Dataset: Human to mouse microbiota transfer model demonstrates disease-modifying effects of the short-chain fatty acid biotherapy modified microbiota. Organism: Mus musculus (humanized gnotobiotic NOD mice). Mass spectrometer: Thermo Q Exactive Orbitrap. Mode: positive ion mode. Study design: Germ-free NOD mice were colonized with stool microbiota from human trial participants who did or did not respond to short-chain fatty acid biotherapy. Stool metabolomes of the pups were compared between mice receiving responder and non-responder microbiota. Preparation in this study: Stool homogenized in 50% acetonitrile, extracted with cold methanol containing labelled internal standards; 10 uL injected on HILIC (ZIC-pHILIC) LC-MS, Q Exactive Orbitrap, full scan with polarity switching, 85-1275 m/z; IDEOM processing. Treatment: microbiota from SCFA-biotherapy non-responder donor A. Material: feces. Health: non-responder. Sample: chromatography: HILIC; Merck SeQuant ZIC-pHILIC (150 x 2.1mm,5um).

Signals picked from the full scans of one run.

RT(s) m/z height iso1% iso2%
716 192.1237 1.2e6 - -
716 348.1773 1.2e6 - -
716 456.1486 1.2e6 - -
717 281.1502 4.8e6 - -
717 319.0991 4.4e6 17 -
717 273.1073 3.7e6 - -
717 183.0658 2.2e6 - -
717 389.2077 1.1e6 - -
718 205.0825 4.3e6 - -
718 177.0876 1.9e6 - -
718 266.1134 1.3e6 - -
718 209.1394 1.1e6 - -
718 392.1556 1.0e6 - -
718 165.0552 2.2e6 - -
718 293.1499 1.5e6 - -
718 383.1935 1.0e6 - -
719 246.0974 4.7e6 - -
719 427.1832 3.3e6 - -
719 355.1484 3.1e6 - -
719 289.2071 2.5e6 - -
719 264.1447 1.4e6 - -
719 237.1240 1.1e6 - -
720 332.1932 2.3e6 - -
720 263.1118 2.3e6 - -
720 349.1773 1.2e6 - -
720 340.1398 1.1e6 - -
721 304.1390 3.2e6 - -
721 144.0771 2.4e6 - -
721 313.1763 1.5e6 - -
721 253.0823 1.2e6 - -
722 173.0426 3.3e6 - -
722 168.1024 2.1e6 - -
722 247.0801 1.3e6 - -
722 234.0436 1.2e6 - -
723 170.0929 3.1e6 - -
723 218.1390 2.3e6 - -
723 375.2351 1.3e6 - -
723 208.6352 1.0e6 - -
724 211.0719 5.2e6 13 -
724 285.0545 1.5e6 - -
